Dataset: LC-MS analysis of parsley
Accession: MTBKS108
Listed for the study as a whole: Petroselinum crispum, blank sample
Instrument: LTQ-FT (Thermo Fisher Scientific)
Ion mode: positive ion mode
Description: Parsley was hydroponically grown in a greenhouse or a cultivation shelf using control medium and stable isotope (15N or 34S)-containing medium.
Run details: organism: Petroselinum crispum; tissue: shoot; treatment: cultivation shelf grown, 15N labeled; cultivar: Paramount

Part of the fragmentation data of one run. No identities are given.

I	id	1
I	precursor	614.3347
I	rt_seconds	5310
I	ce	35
367.4327, 138
387.1874, 88
473.5321, 91
513.2816, 100
515.4686, 101
530.3969, 102
554.5135, 141
555.4258, 260
568.2098, 150
569.3142, 143
577.0994, 98
578.4429, 103
595.4873, 999
596.4189, 763

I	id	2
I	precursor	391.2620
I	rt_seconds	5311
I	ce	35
148.9773, 132
235.1448, 97
251.2879, 85
277.2491, 86
282.2310, 145
293.2358, 86
295.2171, 91
331.3054, 100
333.2853, 118
335.3628, 122
345.2772, 94
355.2859, 204
363.4084, 157
373.3501, 999

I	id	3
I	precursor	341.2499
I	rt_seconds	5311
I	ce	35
121.0414, 30
135.1013, 27
157.0121, 23
173.1501, 22
245.2650, 25
247.2606, 44
305.2764, 42
323.2474, 999

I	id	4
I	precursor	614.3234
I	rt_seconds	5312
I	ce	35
375.0881, 184
397.1852, 135
415.4211, 90
459.4207, 90
483.6987, 104
527.3960, 159
554.4041, 166
555.5180, 170
567.6786, 251
577.7780, 195
582.3225, 116
595.5143, 999
596.4341, 534
597.3267, 127

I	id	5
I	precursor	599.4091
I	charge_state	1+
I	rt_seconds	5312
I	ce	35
206.9772, 56
221.0610, 300
235.1013, 63
237.1278, 58
261.2361, 60
299.3031, 80
373.1947, 79
391.3118, 114
397.4000, 62
419.3093, 62
507.4859, 999
553.5081, 72
563.4575, 128
581.3815, 878

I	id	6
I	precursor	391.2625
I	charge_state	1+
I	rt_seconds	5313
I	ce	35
149.0682, 180
209.2156, 127
211.1393, 95
233.1593, 120
251.2243, 122
261.1691, 96
263.2384, 105
269.1405, 121
282.3119, 118
295.2529, 180
331.2377, 128
355.2982, 211
363.4286, 123
373.2753, 999

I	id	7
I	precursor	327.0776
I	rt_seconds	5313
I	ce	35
128.9363, 39
143.0876, 54
153.0841, 88
213.1276, 49
214.9961, 343
227.0230, 56
228.0572, 87
229.0807, 138
232.9943, 350
249.1652, 88
251.0982, 90
281.2183, 39
291.2271, 92
309.2264, 999

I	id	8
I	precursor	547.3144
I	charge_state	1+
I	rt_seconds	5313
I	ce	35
319.3383, 26
337.4185, 30
381.1965, 21
387.4690, 44
405.3682, 999
449.4980, 25
503.3931, 38
528.7093, 37
529.3990, 185

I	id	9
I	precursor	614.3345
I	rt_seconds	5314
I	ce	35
331.3804, 109
416.8276, 124
455.2708, 132
533.7156, 175
553.5632, 197
554.3719, 198
567.3177, 124
568.4786, 154
569.4724, 176
577.4429, 135
595.4233, 999
596.3339, 769
597.3331, 188
604.8929, 112

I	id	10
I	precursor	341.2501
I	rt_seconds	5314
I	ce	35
121.0781, 26
135.0121, 22
157.0573, 21
173.1305, 22
245.2222, 21
299.3391, 32
305.2774, 45
323.2667, 999

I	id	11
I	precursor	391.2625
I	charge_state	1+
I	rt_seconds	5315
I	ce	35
148.9750, 106
209.2377, 142
223.2049, 110
233.2021, 104
251.1222, 100
263.2915, 117
269.2587, 124
282.3486, 126
295.3532, 125
335.3019, 222
345.2998, 118
355.4141, 136
363.2502, 114
373.3169, 999

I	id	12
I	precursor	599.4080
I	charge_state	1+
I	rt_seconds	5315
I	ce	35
203.0933, 69
221.1760, 392
281.3274, 66
299.1978, 67
389.2147, 76
391.3494, 95
427.4492, 93
441.5059, 64
489.4759, 84
507.4990, 999
553.1481, 67
563.5079, 107
580.8183, 205
581.5167, 567

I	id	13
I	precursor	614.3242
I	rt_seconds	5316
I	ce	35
351.3167, 108
398.7560, 116
425.2861, 111
473.3856, 111
526.0448, 100
539.4351, 130
541.4453, 194
553.4001, 117
555.6567, 340
577.7498, 128
595.6512, 999
596.7005, 399
597.5255, 115
605.2538, 113

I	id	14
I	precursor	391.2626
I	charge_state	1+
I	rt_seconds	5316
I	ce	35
148.9235, 116
199.0700, 101
209.1134, 119
211.1772, 98
223.2199, 97
277.2039, 109
282.1528, 156
293.2413, 126
295.3333, 123
335.2827, 149
345.3721, 122
355.3869, 129
363.2603, 146
373.2168, 999

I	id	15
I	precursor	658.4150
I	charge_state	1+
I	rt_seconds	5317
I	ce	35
229.2690, 139
461.4972, 445
510.3293, 215
523.0920, 141
548.8233, 128
571.6395, 219
598.4293, 133
599.4811, 318
600.6219, 201
605.6114, 260
612.2462, 244
639.6517, 286
640.4278, 999
641.1219, 198

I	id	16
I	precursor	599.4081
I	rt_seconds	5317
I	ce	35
221.1697, 340
281.3126, 81
299.2699, 89
325.3311, 82
349.4127, 66
391.4149, 251
415.2577, 83
427.3828, 78
441.2736, 103
507.4694, 999
525.4352, 83
563.5286, 178
580.6251, 168
581.5500, 829

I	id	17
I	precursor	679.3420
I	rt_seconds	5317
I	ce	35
363.2283, 310
435.0656, 196
452.1653, 228
491.2455, 207
507.2092, 660
516.4666, 353
591.6450, 225
605.4802, 222
619.7007, 265
625.4227, 225
647.8513, 211
660.6562, 942
661.4782, 999
662.5048, 331

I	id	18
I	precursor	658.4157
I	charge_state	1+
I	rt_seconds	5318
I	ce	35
461.4508, 999
479.5603, 435
569.3477, 161
570.2192, 153
598.5201, 187
599.4830, 370
605.5490, 543
614.1329, 156
622.6314, 181
626.5320, 165
637.1711, 184
639.6722, 665
640.5974, 368
641.4191, 163

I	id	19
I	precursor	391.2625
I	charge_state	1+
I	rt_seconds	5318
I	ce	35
149.0097, 139
211.2061, 83
223.0624, 84
263.2542, 100
275.2787, 96
279.0367, 91
282.2926, 114
295.1507, 113
317.2302, 94
331.4091, 95
335.3347, 108
355.3202, 123
363.3233, 108
373.2896, 999

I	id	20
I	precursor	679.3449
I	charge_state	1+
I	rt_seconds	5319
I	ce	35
429.2706, 383
466.8773, 128
507.3618, 452
551.3654, 115
555.0920, 241
557.7209, 132
579.5643, 113
588.0425, 131
617.3705, 179
618.3382, 195
619.4254, 350
622.5139, 167
660.4785, 497
661.5416, 999

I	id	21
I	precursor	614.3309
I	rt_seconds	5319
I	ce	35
288.7588, 116
323.1871, 121
399.3071, 121
409.3529, 113
513.5732, 123
553.4497, 167
554.5408, 112
555.3801, 151
567.6127, 135
568.3027, 121
577.5183, 232
595.5683, 999
596.6635, 636
605.4756, 123

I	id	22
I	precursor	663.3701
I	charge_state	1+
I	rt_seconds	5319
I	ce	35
413.3284, 216
491.4554, 999
644.6691, 23
645.4578, 25

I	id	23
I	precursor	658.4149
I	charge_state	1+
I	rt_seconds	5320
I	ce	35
229.0883, 163
307.3836, 63
433.3243, 66
443.5129, 192
461.4056, 999
479.5247, 100
569.5392, 62
599.4367, 236
600.4015, 98
605.4620, 322
623.2756, 98
626.1529, 130
639.5690, 157
640.4959, 297

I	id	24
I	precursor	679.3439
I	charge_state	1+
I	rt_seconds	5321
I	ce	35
375.3823, 162
446.3463, 196
497.5152, 197
507.3826, 771
543.3854, 183
605.4578, 210
606.4568, 182
611.1492, 270
619.5536, 194
629.4033, 168
642.7225, 161
643.6276, 274
660.5710, 721
661.4105, 999

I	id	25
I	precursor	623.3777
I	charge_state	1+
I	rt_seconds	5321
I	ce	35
309.2826, 126
341.0163, 97
371.2541, 150
433.7164, 80
472.3370, 63
477.7476, 84
479.5496, 66
569.5870, 65
578.5562, 72
579.6346, 80
586.5590, 72
587.5530, 207
604.4951, 217
605.4658, 999

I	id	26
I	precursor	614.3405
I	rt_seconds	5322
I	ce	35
283.1750, 164
412.3751, 110
447.0978, 139
465.2368, 204
540.2319, 118
547.3010, 127
553.5659, 243
555.2935, 151
565.0803, 125
567.7869, 111
570.3462, 175
595.4388, 999
596.4692, 986
597.3002, 277

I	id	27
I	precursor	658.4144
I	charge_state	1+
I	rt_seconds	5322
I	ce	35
307.2786, 282
443.5067, 75
461.3815, 999
479.5178, 134
491.5680, 56
499.0927, 61
554.5049, 102
597.3116, 91
599.4472, 165
605.5859, 515
612.2867, 117
623.1877, 132
639.8331, 277
640.4809, 481

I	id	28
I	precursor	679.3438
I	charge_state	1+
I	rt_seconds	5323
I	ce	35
419.0237, 166
447.2586, 193
503.3302, 173
507.3369, 696
516.4214, 222
535.1483, 214
548.4982, 219
605.5045, 178
621.5411, 230
633.8486, 200
635.3723, 220
642.7167, 152
660.5983, 433
661.4949, 999

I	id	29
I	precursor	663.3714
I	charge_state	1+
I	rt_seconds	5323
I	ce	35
413.3339, 197
491.3335, 999

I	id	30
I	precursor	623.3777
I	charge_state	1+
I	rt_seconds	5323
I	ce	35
227.2199, 113
307.2627, 68
309.3223, 101
371.2626, 128
433.3061, 89
450.7736, 127
459.3803, 77
461.3429, 146
548.9338, 85
564.6822, 82
569.3243, 81
587.5964, 300
604.8628, 441
605.5398, 999

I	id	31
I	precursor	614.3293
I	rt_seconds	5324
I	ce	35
314.9816, 119
365.4482, 107
515.3701, 112
551.5194, 116
553.6986, 117
554.4351, 201
555.4246, 225
560.4270, 103
567.6741, 121
568.5922, 136
577.4702, 134
595.4449, 999
596.4149, 481
597.1046, 453

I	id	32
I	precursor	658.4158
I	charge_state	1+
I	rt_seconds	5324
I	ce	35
229.0858, 65
376.3932, 73
443.5228, 156
461.4337, 999
479.4084, 104
527.2335, 88
542.7252, 80
599.4405, 118
604.7952, 145
605.5252, 382
623.3797, 166
639.6206, 338
640.5373, 321
641.3196, 200

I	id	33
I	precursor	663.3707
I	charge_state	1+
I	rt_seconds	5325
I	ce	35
413.2198, 213
491.3862, 999

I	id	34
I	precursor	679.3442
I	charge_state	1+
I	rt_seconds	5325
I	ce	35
327.1671, 136
366.1839, 83
429.2572, 183
507.2879, 999
511.0175, 73
545.5414, 76
611.4309, 77
619.3116, 199
629.5967, 81
634.5754, 172
646.4365, 84
650.5402, 93
660.5263, 339
661.5444, 706

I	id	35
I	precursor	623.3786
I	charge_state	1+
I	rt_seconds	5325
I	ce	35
227.2496, 132
229.1407, 79
295.2194, 140
309.2958, 219
403.1111, 98
433.3383, 77
461.4662, 105
531.6677, 108
563.4333, 175
569.3829, 112
576.9364, 87
587.6795, 263
604.8762, 437
605.5811, 999

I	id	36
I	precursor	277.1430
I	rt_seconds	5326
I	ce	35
82.9721, 772
148.9967, 225
161.1431, 119
162.9427, 131
177.1689, 148
195.1036, 245
207.2131, 142
217.1115, 200
221.0906, 239
230.9970, 310
235.1999, 629
236.1088, 142
249.2991, 299
259.2090, 999

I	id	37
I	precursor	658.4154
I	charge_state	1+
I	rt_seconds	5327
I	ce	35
263.3147, 42
443.5272, 112
461.4528, 999
479.4146, 50
528.2134, 36
567.5151, 37
596.5623, 46
599.2408, 155
605.4543, 397
614.4387, 37
623.4091, 58
639.7173, 142
640.5377, 138
641.4158, 65

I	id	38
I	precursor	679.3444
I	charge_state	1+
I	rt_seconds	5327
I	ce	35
321.1446, 85
346.3398, 79
401.3087, 92
429.2465, 132
432.6606, 80
435.3612, 140
503.9513, 74
507.2556, 999
516.5336, 131
583.5275, 95
591.5275, 109
619.4155, 105
660.5838, 306
661.5406, 937

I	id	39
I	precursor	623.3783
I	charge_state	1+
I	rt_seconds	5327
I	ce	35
215.2596, 57
307.2494, 52
309.3164, 90
349.3822, 58
359.2406, 58
371.2509, 78
451.4507, 54
479.4846, 112
503.5115, 58
569.6902, 61
586.7968, 54
587.5258, 115
604.5114, 59
605.5075, 999

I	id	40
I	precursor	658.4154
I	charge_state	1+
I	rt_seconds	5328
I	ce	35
461.4724, 460
462.4078, 297
480.6917, 120
497.3444, 95
521.3625, 96
533.5965, 109
599.4886, 145
600.4422, 90
605.5142, 171
606.3776, 254
615.1633, 216
623.2761, 212
627.2313, 163
641.2868, 999

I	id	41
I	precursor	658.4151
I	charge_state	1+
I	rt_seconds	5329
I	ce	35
229.1371, 101
383.2891, 43
443.3409, 185
461.4257, 999
479.4509, 81
598.7258, 61
599.5572, 100
605.4394, 398
622.6014, 103
623.3624, 97
625.9997, 44
639.6024, 199
640.3721, 80
641.3909, 39

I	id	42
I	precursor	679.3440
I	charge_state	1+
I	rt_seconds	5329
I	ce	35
335.1559, 74
404.4174, 91
429.5078, 137
491.3238, 97
507.2672, 999
507.8991, 75
535.4670, 117
602.4783, 123
611.5891, 78
635.5661, 136
643.0934, 252
660.5273, 393
661.3857, 662
662.2783, 129

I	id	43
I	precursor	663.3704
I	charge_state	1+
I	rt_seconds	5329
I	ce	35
413.2990, 192
491.3563, 999

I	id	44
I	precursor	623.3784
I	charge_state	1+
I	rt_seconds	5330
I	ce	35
227.0848, 120
307.2128, 168
309.2806, 155
359.4125, 110
371.1375, 280
373.2548, 105
377.3824, 127
433.3193, 94
451.3089, 88
479.5167, 173
525.3336, 87
587.4983, 334
604.9573, 531
605.5909, 999

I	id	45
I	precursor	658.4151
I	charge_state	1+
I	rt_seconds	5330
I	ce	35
443.4156, 159
444.5046, 160
461.4255, 460
462.4323, 572
523.1131, 169
541.5151, 216
571.9622, 175
600.4556, 202
605.4815, 223
606.4332, 320
623.3065, 252
627.4200, 260
640.7064, 202
641.5255, 999

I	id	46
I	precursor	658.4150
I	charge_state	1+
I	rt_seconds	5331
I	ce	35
229.2141, 92
367.2053, 42
443.4090, 71
461.4868, 999
479.3627, 59
587.5356, 47
599.6116, 43
600.3720, 69
605.4167, 440
622.2554, 90
623.4304, 116
639.4879, 85
640.5600, 88
641.3067, 84

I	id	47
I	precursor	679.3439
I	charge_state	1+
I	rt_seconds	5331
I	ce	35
307.0905, 63
340.0397, 83
429.3388, 222
435.4042, 74
485.7748, 72
489.5298, 66
507.3555, 999
523.3292, 64
525.2589, 80
619.3470, 109
642.5680, 143
643.7629, 115
660.4305, 338
661.4621, 400

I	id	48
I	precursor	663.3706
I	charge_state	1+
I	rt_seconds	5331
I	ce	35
413.2705, 192
491.3462, 999

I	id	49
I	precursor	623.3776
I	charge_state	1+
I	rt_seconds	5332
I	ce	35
227.1410, 162
309.1570, 130
343.3126, 85
371.1458, 189
373.3027, 103
461.3555, 96
477.5047, 114
479.5183, 193
563.3782, 113
569.3688, 115
587.0265, 211
587.6350, 318
604.8585, 557
605.5477, 999

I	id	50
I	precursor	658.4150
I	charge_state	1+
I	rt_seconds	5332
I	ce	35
461.3098, 436
462.4061, 999
519.3682, 141
572.5395, 212
599.7955, 205
605.6031, 258
606.4940, 482
614.7939, 188
615.6198, 193
623.2133, 161
624.5591, 234
627.3550, 162
640.8405, 446
641.5432, 559

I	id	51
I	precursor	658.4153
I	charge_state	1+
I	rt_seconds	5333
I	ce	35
229.2122, 40
307.3397, 114
377.3724, 39
443.3815, 189
461.4583, 999
479.3481, 99
529.4398, 59
599.5675, 57
605.4114, 381
614.4327, 62
623.0727, 127
639.4434, 175
640.3853, 179
641.4094, 138

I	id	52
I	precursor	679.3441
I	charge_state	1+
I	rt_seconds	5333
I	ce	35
323.3768, 86
429.2394, 241
447.2898, 106
489.3223, 65
491.4125, 61
507.2513, 999
508.1480, 71
509.4807, 63
525.3132, 70
591.2692, 166
611.5283, 150
622.9053, 76
660.6024, 491
661.5258, 539

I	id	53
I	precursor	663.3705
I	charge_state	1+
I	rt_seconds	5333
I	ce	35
413.3032, 196
491.3990, 999

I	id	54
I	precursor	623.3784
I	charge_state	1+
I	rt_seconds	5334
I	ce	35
227.1329, 129
309.3225, 200
341.2556, 59
343.2056, 58
355.3654, 73
371.3588, 203
415.2613, 57
433.3537, 67
461.3601, 156
479.4426, 96
569.3570, 87
587.5567, 280
604.6917, 164
605.5622, 999

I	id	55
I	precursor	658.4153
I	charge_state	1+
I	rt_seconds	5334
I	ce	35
307.2297, 185
461.4935, 769
462.5412, 935
528.5859, 188
555.5430, 189
557.2393, 149
572.4617, 166
581.6382, 150
599.6249, 185
606.4927, 242
613.1428, 288
615.3984, 229
627.1956, 277
641.4882, 999

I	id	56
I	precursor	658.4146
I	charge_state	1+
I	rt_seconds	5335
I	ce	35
229.2623, 102
379.1996, 34
443.3348, 147
461.4052, 999
479.4507, 110
565.1389, 70
587.3988, 38
598.3103, 44
600.5518, 42
605.4913, 458
621.2563, 41
623.3484, 57
639.6210, 163
640.5364, 167

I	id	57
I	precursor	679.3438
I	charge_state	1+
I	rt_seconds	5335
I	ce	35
429.3137, 262
447.3941, 164
507.3766, 999
513.3724, 132
516.7267, 90
517.7499, 225
544.6634, 97
632.9531, 88
635.4988, 105
642.4791, 190
643.2763, 155
649.4453, 80
660.6220, 369
661.5111, 483

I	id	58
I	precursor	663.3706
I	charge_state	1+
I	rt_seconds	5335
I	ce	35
413.2744, 191
491.3511, 999

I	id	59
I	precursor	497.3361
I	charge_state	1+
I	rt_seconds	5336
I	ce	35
185.0588, 336
479.4179, 999

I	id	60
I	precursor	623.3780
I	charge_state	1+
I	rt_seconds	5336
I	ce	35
227.1097, 144
309.2909, 276
371.2451, 137
373.2974, 86
377.2964, 73
395.4565, 76
433.4614, 68
461.5120, 106
479.4915, 118
562.7730, 90
569.5288, 136
587.3272, 293
604.5829, 194
605.3998, 999

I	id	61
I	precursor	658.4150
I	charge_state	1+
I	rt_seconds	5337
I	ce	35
229.2605, 105
307.2747, 74
443.3892, 134
461.3899, 999
479.4022, 71
485.3130, 45
598.4859, 46
605.5320, 455
612.3564, 53
621.7574, 122
623.3948, 107
630.5036, 53
639.8146, 219
640.7173, 138

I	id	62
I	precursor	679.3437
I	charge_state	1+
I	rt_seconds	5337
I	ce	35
271.0341, 82
429.3740, 154
447.0680, 97
507.3655, 999
574.6729, 79
579.6027, 90
605.3759, 102
619.3483, 97
621.6370, 130
631.9308, 76
642.9954, 77
660.5712, 417
661.5828, 639
662.6826, 111

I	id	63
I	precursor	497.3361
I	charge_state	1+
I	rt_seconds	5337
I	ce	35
185.0570, 343
479.4330, 999

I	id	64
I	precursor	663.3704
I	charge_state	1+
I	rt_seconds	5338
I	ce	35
413.2514, 211
491.3591, 999

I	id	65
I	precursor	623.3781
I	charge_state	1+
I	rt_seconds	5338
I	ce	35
227.1408, 155
245.2211, 70
309.1068, 147
341.2070, 69
371.2572, 145
373.2609, 96
377.3981, 64
479.4274, 143
537.4643, 64
562.8912, 84
569.5506, 140
587.6002, 230
604.5563, 161
605.4758, 999

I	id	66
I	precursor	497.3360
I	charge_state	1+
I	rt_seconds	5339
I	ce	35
185.0241, 331
479.3941, 999

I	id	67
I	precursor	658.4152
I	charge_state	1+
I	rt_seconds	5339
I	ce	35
229.2640, 69
307.2861, 148
430.9499, 58
443.2628, 145
461.4385, 999
479.4131, 116
558.6174, 53
596.2602, 55
599.2098, 114
605.5339, 452
622.9374, 100
623.5610, 104
639.5823, 191
640.6960, 233

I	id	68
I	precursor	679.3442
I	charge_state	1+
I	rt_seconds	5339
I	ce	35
333.7566, 77
349.1605, 77
413.3787, 160
418.7271, 77
429.2167, 289
507.3818, 999
591.0023, 107
605.1478, 83
619.3194, 80
622.9111, 90
632.1635, 80
655.8386, 101
660.4736, 351
661.5836, 349

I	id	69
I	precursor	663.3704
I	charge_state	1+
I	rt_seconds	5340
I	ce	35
413.2826, 213
491.3900, 999

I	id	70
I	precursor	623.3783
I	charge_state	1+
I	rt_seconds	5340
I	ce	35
226.9915, 116
309.3025, 114
343.3020, 88
349.2913, 82
371.2832, 270
373.2686, 106
415.2239, 79
441.3326, 86
479.3966, 167
563.4102, 73
586.9221, 81
587.5815, 221
604.7919, 232
605.5146, 999

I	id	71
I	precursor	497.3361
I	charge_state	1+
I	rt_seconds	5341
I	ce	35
184.9902, 306
479.3969, 999

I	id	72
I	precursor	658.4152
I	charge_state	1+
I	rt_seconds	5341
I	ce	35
219.1801, 36
229.1810, 58
389.2576, 74
443.5076, 119
459.0951, 68
461.4412, 999
479.2745, 212
600.6159, 48
605.5021, 387
622.4302, 58
623.2697, 59
639.7026, 109
640.5247, 84
641.4857, 79

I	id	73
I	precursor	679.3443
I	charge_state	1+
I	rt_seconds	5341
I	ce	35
391.2349, 145
450.7759, 106
495.4309, 97
501.4489, 133
503.2233, 118
507.2397, 999
517.1735, 129
535.6264, 102
591.4529, 115
623.7663, 116
647.3514, 118
660.4144, 287
661.2018, 252
661.8061, 197

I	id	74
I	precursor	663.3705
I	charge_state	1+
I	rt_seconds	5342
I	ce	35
413.2685, 207
491.3465, 999

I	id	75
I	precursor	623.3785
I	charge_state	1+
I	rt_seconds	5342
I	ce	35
307.2543, 72
311.0522, 67
313.3130, 77
341.3867, 78
371.2819, 134
433.4073, 96
461.5349, 62
477.6577, 65
479.2834, 102
563.4829, 86
569.4006, 169
587.4730, 210
604.6137, 214
605.4695, 999

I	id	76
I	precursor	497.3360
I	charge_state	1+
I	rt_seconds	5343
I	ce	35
185.0569, 295
479.4059, 999

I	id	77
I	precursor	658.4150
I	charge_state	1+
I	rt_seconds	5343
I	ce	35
307.2300, 107
382.1461, 72
461.4710, 999
479.4771, 157
523.3287, 74
594.8265, 78
599.5974, 132
604.9612, 91
605.6505, 259
622.7641, 70
623.5410, 68
639.5977, 198
640.3989, 355
641.2534, 71

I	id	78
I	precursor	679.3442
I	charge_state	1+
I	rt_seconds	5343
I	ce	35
307.0311, 116
361.2819, 189
429.1705, 175
507.3277, 999
528.3857, 141
533.4824, 127
549.1762, 123
579.7908, 139
586.2178, 117
605.2416, 184
643.6010, 214
647.5971, 161
660.3939, 569
661.4451, 811

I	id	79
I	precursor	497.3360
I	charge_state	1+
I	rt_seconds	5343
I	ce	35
185.0481, 581
186.1278, 53
479.4660, 999
480.4512, 781

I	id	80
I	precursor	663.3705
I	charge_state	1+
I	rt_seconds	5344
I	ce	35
413.2642, 211
491.3484, 999

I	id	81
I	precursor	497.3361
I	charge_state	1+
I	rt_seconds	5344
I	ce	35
185.0388, 299
479.4690, 999

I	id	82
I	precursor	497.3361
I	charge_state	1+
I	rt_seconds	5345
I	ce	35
184.9879, 458
186.0527, 36
479.4167, 999
480.4290, 645

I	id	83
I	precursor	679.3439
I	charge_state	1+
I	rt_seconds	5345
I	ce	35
277.1923, 80
307.2345, 64
335.1646, 109
429.0695, 118
507.2661, 999
516.5876, 121
517.2549, 70
545.5038, 85
615.4454, 65
636.5018, 88
643.4749, 130
649.5802, 73
660.4987, 361
661.4823, 462

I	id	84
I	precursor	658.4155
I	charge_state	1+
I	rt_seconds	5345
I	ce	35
229.0872, 132
443.4458, 121
461.4457, 999
587.5173, 81
599.4821, 86
600.6309, 136
601.7921, 78
605.6150, 284
612.1940, 139
613.6026, 76
622.6676, 160
639.7132, 377
640.5759, 299
641.3973, 178

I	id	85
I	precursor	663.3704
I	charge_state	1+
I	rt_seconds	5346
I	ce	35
413.2169, 200
491.3950, 999

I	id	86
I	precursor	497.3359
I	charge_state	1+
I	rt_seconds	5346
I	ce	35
185.0014, 330
479.3915, 999

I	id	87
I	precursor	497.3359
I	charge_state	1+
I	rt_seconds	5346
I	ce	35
185.0481, 438
186.1265, 34
479.4082, 999
480.4364, 484

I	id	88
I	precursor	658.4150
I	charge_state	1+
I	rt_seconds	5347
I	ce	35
229.2588, 111
383.3280, 114
443.4284, 118
461.4619, 999
479.2766, 248
541.0135, 76
569.6616, 96
599.0135, 78
599.6546, 116
605.4502, 187
623.4695, 122
639.4642, 222
640.4076, 269
641.5904, 105

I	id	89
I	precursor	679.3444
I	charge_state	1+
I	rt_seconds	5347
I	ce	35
429.4088, 222
464.4200, 92
497.9589, 190
507.3616, 999
563.2100, 129
591.7440, 89
606.6621, 111
616.8374, 103
635.6982, 179
646.5414, 245
647.4297, 147
649.6626, 100
660.5255, 416
661.5355, 518

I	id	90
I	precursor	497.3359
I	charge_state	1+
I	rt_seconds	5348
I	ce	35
184.9765, 325
479.3747, 999

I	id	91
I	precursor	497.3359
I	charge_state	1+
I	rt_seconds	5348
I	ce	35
185.0605, 459
186.1531, 42
479.4488, 999
480.4037, 518
